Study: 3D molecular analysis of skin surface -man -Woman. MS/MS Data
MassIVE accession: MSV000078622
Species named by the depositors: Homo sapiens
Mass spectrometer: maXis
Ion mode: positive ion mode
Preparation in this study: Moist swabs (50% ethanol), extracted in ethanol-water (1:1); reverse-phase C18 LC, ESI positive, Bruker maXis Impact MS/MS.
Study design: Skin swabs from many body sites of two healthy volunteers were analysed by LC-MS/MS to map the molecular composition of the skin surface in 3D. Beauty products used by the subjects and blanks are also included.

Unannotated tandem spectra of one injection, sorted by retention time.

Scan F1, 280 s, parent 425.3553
365.2790   100, 402.9451   72, 201.0961   59, 323.2390   56,
400.2179   56, 162.9675   53, 133.9818   52, 309.1584   51,
221.0832   48, 247.2015   48, 363.1223   48, 386.0399   46,
371.1779   43, 333.9906   42

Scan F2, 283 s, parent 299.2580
240.2339   100, 246.1202   81, 216.8230   67, 107.0732   64,
228.9745   63, 241.2340   59, 256.9943   56, 257.2480   56,
179.0666   49, 270.0356   47, 210.9655   45, 269.1535   45,
287.1163   45, 250.9539   42

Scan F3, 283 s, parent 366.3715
364.2111   100, 323.2281   66, 323.8723   63, 168.1619   61,
203.0448   55, 240.2251   55, 143.1071   51, 216.0590   51,
363.2435   49, 153.9221   45, 241.2346   45, 262.2189   45,
306.2892   43, 351.0012   43

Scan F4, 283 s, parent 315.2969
256.9847   100, 258.1151   82, 184.9829   69, 310.8609   69,
147.9627   67, 261.0193   67, 212.0042   62, 256.9305   62,
299.1717   61, 313.1664   59, 213.9730   56, 273.8745   51,
313.2227   51, 199.0247   44

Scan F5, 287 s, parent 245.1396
227.0369   100, 165.1415   78, 203.9874   72, 159.9666   69,
243.0958   69, 165.0597   68, 210.1198   68, 97.9893   65,
238.0286   65, 154.9633   63, 227.1178   63, 147.1291   60,
114.0922   57, 204.9889   57

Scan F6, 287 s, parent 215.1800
105.0534   100, 202.1218   79, 195.1118   45, 193.1104   36,
147.8395   36, 213.0690   34, 174.9479   30, 213.1358   30,
213.1155   24

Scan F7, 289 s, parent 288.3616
215.0515   100, 240.0497   79, 286.2703   73, 242.2527   71,
144.1063   69, 151.1162   69, 153.9643   68, 283.8758   68,
262.7036   64, 273.2102   63, 94.0010   61, 229.0711   60,
147.0736   58, 267.0981   58

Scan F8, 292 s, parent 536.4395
533.2906   100, 133.0829   59, 184.0668   55, 163.0718   51,
519.2628   45, 339.9882   44, 208.0311   41, 98.9547   39,
520.3651   39, 409.0753   38, 534.3002   38, 136.0093   36,
212.8744   35, 258.1792   35

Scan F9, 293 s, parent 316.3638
280.2637   100, 281.2659   25, 250.2511   15, 298.2714   12,
197.1876   8, 297.7509   7, 251.2576   6, 299.2754   4,
198.1847   4

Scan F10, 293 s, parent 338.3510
219.0232   100, 265.2477   93, 248.0408   89, 132.9154   87,
277.1079   82, 235.9305   78, 290.8813   73, 303.1151   71,
281.1768   62, 297.0215   56, 334.8824   36

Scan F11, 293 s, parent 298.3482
280.2636   100, 228.9867   44, 191.1825   38, 257.2484   37,
250.2515   34, 245.2316   33, 239.2216   25, 251.1527   25,
160.1201   18, 284.1440   18, 274.2833   10, 240.2439   7

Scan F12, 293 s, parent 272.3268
142.1259   100, 253.2128   85, 214.1595   80, 218.1672   75,
115.0975   68, 231.9378   68, 216.8936   66, 246.0174   63,
158.9591   59, 231.0901   59, 200.9270   53, 246.9671   49,
270.1339   49, 89.9426   19

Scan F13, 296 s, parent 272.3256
254.2484   100, 191.9672   35, 224.2332   28, 270.3234   27,
153.0249   26, 96.0880   25, 196.0493   24, 237.2217   24,
210.0936   23, 183.1661   22, 248.9368   22, 227.9369   20,
236.2390   18, 99.1329   17

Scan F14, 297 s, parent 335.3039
333.2043   100, 333.1460   66, 276.9820   59, 320.3053   57,
214.0896   52, 118.9739   41, 132.9888   39, 274.9921   33,
277.0945   30, 268.0026   28

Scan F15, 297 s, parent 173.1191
132.0040   100, 130.0067   81, 131.9262   62, 150.0126   53,
102.0242   51, 147.0904   43, 140.1121   42, 149.9419   39,
146.9167   31, 135.0040   19

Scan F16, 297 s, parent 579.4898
577.3273   100, 567.3254   50, 280.9966   46, 577.3820   45,
422.2709   44, 537.4832   41, 314.1145   40, 205.1198   39,
493.3914   39, 520.2198   38, 562.0394   38, 230.1594   37,
402.2506   36, 516.1299   36

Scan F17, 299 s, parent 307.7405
305.1572   100, 199.9888   71, 123.0801   68, 189.1274   61,
255.1224   60, 125.9084   56, 248.3134   56, 305.1262   56,
168.9990   52, 305.2075   46, 161.0783   45, 266.1427   44,
245.9706   40, 276.2705   39

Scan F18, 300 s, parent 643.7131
609.4954   100, 626.5204   71, 627.5352   59, 592.4644   37,
282.9076   35, 593.5060   35, 146.1051   31, 503.8723   30,
143.0810   28, 440.1771   28, 543.2554   28, 591.4777   28,
610.5151   28, 533.8544   28

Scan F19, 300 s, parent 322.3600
305.2574   100, 314.2614   90, 313.7667   78, 314.7813   64,
296.7484   54, 256.7393   53, 314.7531   52, 221.0005   51,
244.0303   51, 282.7401   49, 290.7624   49, 304.7652   49,
277.2569   47, 189.0918   46

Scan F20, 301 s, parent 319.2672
282.7403   100, 317.2325   66, 260.7399   63, 268.7556   54,
291.7607   54, 134.9994   49, 228.0663   49, 194.0543   48,
227.9431   45, 282.2487   45, 167.0389   43, 177.1496   43,
216.1674   43, 151.1112   41

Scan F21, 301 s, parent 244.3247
220.0138   100, 199.0923   94, 135.0018   92, 125.8772   83,
106.0792   81, 207.9135   77, 242.2867   71, 228.0033   67,
210.0938   65, 242.1598   60, 205.0202   56, 187.9173   54,
181.9539   52, 190.0398   42

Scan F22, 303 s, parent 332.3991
330.2996   100, 223.0939   71, 291.1360   70, 135.0134   66,
178.9418   60, 295.2857   57, 215.1041   55, 294.1990   55,
271.2733   54, 291.8765   53, 315.2301   49, 106.0526   48,
263.8304   47, 290.1556   47

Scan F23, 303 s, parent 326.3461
285.2737   100, 107.0878   50, 248.2070   47, 261.0165   47,
285.1075   46, 241.9989   45, 265.1538   43, 233.1181   42,
290.1997   41, 253.0009   39, 286.0456   38, 155.1070   37,
282.9748   37, 173.0792   35

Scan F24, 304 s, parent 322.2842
140.0387   100, 189.0125   52, 223.9593   46, 252.0995   46,
304.7661   45, 184.0775   42, 204.0640   42, 224.0249   42,
251.0896   34, 320.1949   34, 241.0741   32, 188.1245   30,
254.9095   30, 306.2128   25

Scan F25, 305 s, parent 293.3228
160.1315   100, 140.1166   48, 291.1887   47, 235.9698   45,
248.0812   45, 253.1080   45, 174.9898   44, 175.0345   42,
184.2124   42, 260.1199   42, 275.2261   42, 249.0410   41,
250.9601   41, 233.1208   40

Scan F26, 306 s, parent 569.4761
567.2728   100, 567.3129   98, 355.0648   91, 171.1215   82,
195.1004   82, 332.1277   78, 417.4434   75, 321.1923   72,
250.9821   69, 268.2663   69, 567.3552   69, 486.8541   68,
239.1192   66, 565.0855   66

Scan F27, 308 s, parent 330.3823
294.2781   100, 312.2899   31, 295.2900   29, 264.2698   23,
295.2839   21, 313.2849   17, 212.2215   16, 295.3296   15,
239.1746   15, 261.1286   15, 247.9872   14, 306.1255   14,
236.0646   13, 274.9457   13

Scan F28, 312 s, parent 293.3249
160.1352   100, 277.1735   73, 256.1462   50, 86.0272   50,
142.1241   49, 132.9197   48, 93.0694   45, 183.0340   45,
153.1650   41, 265.9994   41, 151.1085   39, 219.0934   39,
275.2292   39, 273.2143   38

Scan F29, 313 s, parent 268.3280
97.9695   100, 238.2739   96, 250.2609   90, 163.9086   88,
238.2463   88, 155.0003   86, 216.1409   86, 266.1003   86,
150.9986   84, 257.2463   82, 227.9369   76, 206.9790   48,
232.9052   40

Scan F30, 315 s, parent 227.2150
153.0889   100, 138.0916   96, 192.9996   91, 139.0777   86,
183.0935   86, 191.9782   77, 207.1022   77, 209.1488   70,
167.9788   68, 143.9939   64, 143.9319   55, 163.9418   55,
145.9295   45, 170.0818   16
